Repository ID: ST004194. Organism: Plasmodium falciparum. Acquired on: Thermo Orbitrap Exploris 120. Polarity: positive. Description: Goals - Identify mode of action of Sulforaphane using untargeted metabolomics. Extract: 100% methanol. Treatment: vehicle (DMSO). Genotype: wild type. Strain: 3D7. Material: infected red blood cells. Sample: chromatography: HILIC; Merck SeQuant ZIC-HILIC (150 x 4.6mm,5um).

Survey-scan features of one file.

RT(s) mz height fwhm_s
199 237.170 3.1e6 7
200 340.260 3.1e7 11
202 679.512 9.5e7 9
202 75.502 4.6e6 9
202 696.538 3.6e6 8
202 315.134 2.7e6 6
203 453.344 2.6e8 5
203 470.370 1.4e7 5
203 300.202 8.5e6 4
203 636.336 7.9e6 5
203 344.228 5.3e6 4
203 242.102 3.6e6 3
203 283.175 3.3e6 4
203 393.223 2.8e6 4
204 373.233 2.9e8 5
204 599.402 2.8e7 4
204 530.282 1.8e7 4
204 462.349 1.5e7 6
204 476.251 1.5e7 4
204 361.140 6.8e6 4
204 239.149 6.4e6 4
204 372.249 4.0e6 4
204 413.289 3.4e6 5
204 355.223 2.9e6 5
207 716.523 9.5e6 116
207 742.539 6.8e6 117
207 697.523 6.7e6 8
208 349.265 9.6e6 10
208 369.352 6.3e6 21
209 227.175 5.0e7 16
212 743.542 3.0e6 112
213 171.113 2.6e6 79
214 212.095 2.4e7 50
214 769.557 4.4e6 144
216 84.510 2.5e7 7
216 84.622 1.2e7 34
216 737.579 2.8e6 114
217 87.625 7.3e6 11
217 81.731 2.7e6 84
218 745.558 6.1e6 145
219 84.510 2.5e7 4
219 760.631 3.5e6 74
220 760.621 2.7e6 26
222 774.601 2.6e7 135
225 775.604 1.3e7 128
225 87.625 7.9e6 8
228 87.736 4.2e6 46
229 762.594 8.4e7 148
229 718.539 3.4e7 126
229 744.555 1.2e7 151
229 812.617 1.1e7 138
234 87.401 4.2e6 9
235 776.608 3.3e6 136
237 87.625 8.7e6 14
237 744.590 6.3e6 135
237 87.736 4.5e6 11
241 788.670 3.1e6 18
241 748.587 8.0e6 123
241 87.401 4.3e6 10
242 84.622 1.1e7 10
242 87.625 9.8e6 5
242 768.554 9.0e6 143
242 81.619 5.4e6 29
242 636.557 3.6e6 66
245 789.619 1.1e8 140
245 752.559 6.5e6 124
245 87.736 4.9e6 8
245 358.368 2.6e6 55
249 87.625 8.5e6 5
249 117.139 2.6e6 85
251 84.622 9.1e6 9
251 87.736 4.5e6 4
251 79.021 4.1e6 15
253 87.401 3.7e6 5
255 746.604 2.8e6 139
256 763.605 2.3e7 111
256 87.736 4.6e6 6
256 87.401 3.6e6 18
257 788.616 2.2e8 141
257 791.627 5.8e6 101
258 212.095 2.4e7 7
258 79.021 5.9e6 5
259 638.572 7.1e6 76
259 612.557 4.8e6 70
259 640.589 3.5e6 65
265 790.623 2.8e7 140
265 212.095 2.2e7 45
265 79.021 8.0e6 8
265 720.552 3.0e6 10
265 816.648 2.5e6 94
266 87.625 9.6e6 18
269 81.619 3.4e6 7
271 720.550 2.4e6 5
272 79.021 9.6e6 12
275 81.619 3.1e6 29
279 648.629 6.4e6 81
279 87.736 3.9e6 7
282 79.021 1.1e7 5
286 84.622 5.0e6 12
286 87.736 3.8e6 8
286 649.633 3.3e6 67
291 79.021 1.1e7 8
293 79.021 1.0e7 5
294 84.622 4.1e6 7
301 899.789 3.3e6 79
303 84.510 7.1e6 28
310 896.770 3.9e6 79
310 877.805 3.2e6 91
311 898.786 5.2e6 85
311 874.786 4.5e6 97
311 900.801 3.7e6 87
312 922.786 2.7e6 73
313 924.801 3.3e6 87
315 212.095 9.6e6 24
315 875.789 3.0e6 90
315 902.817 2.9e6 93
315 81.045 2.5e6 17
317 79.021 1.2e7 24
317 876.801 5.7e6 98
317 872.770 3.7e6 88
322 87.625 4.0e6 7
325 79.021 1.4e7 7
327 130.159 3.7e6 25
332 84.510 5.2e6 27
341 812.544 3.3e6 80
342 790.560 5.2e6 79
343 130.159 4.5e6 16
350 788.545 2.9e6 74
359 401.265 7.1e6 65
359 81.045 2.9e6 89
366 813.684 5.7e7 117
366 787.669 2.2e7 50
366 811.669 6.7e6 186
366 801.685 4.1e6 41
366 759.638 2.9e6 34
366 90.410 2.7e6 19
366 703.575 5.9e7 22
366 815.699 5.5e7 51
366 731.607 8.7e6 31
366 675.544 5.0e6 16
366 785.653 4.0e6 55
366 701.560 3.0e6 22
366 78.176 2.8e6 22
367 689.560 3.6e6 17
367 75.502 3.1e6 4
368 841.716 3.6e6 74
368 426.358 3.1e6 9
369 428.373 2.9e6 8
370 75.502 2.2e7 3
370 400.342 4.1e6 7
371 75.613 1.4e7 4
371 484.386 3.1e6 5
372 453.343 2.3e9 5
372 387.249 1.6e8 5
372 470.370 1.2e8 5
372 613.417 1.7e7 5
372 496.340 1.0e7 4
372 475.326 7.3e6 5
372 524.371 6.9e6 7
372 466.329 4.2e6 4
372 480.345 3.8e6 5
372 454.294 3.6e6 3
372 482.360 2.8e6 5
372 522.356 2.7e6 5
373 679.512 1.2e9 5
373 227.175 2.3e8 5
373 696.538 4.0e7 5
373 202.078 8.6e6 7
373 905.680 6.1e6 5
373 701.494 5.4e6 5
373 75.725 4.1e6 5
373 524.299 3.9e6 4
373 124.087 3.4e6 5
373 526.314 3.4e6 4
374 476.250 5.2e7 4
374 79.021 4.7e7 4
374 530.282 2.7e7 4
374 599.402 1.9e7 4
374 453.845 1.9e7 5
374 298.097 5.8e6 4
374 332.331 4.9e6 7
374 372.249 4.8e6 3
374 355.064 4.5e6 4
374 371.265 3.5e6 4
374 598.417 3.4e6 4
374 203.139 3.4e6 4
374 636.335 3.0e6 4
374 304.300 2.7e6 18
374 825.570 2.6e6 3
374 227.677 2.5e6 7
375 340.260 1.3e8 10
375 123.055 5.5e6 4
375 413.289 4.0e6 4
375 526.372 2.7e6 4
375 302.305 2.6e6 8
376 615.180 3.2e6 8
376 758.570 6.6e6 55
377 788.617 2.9e7 45
377 761.589 2.2e7 54
377 786.601 8.6e6 57
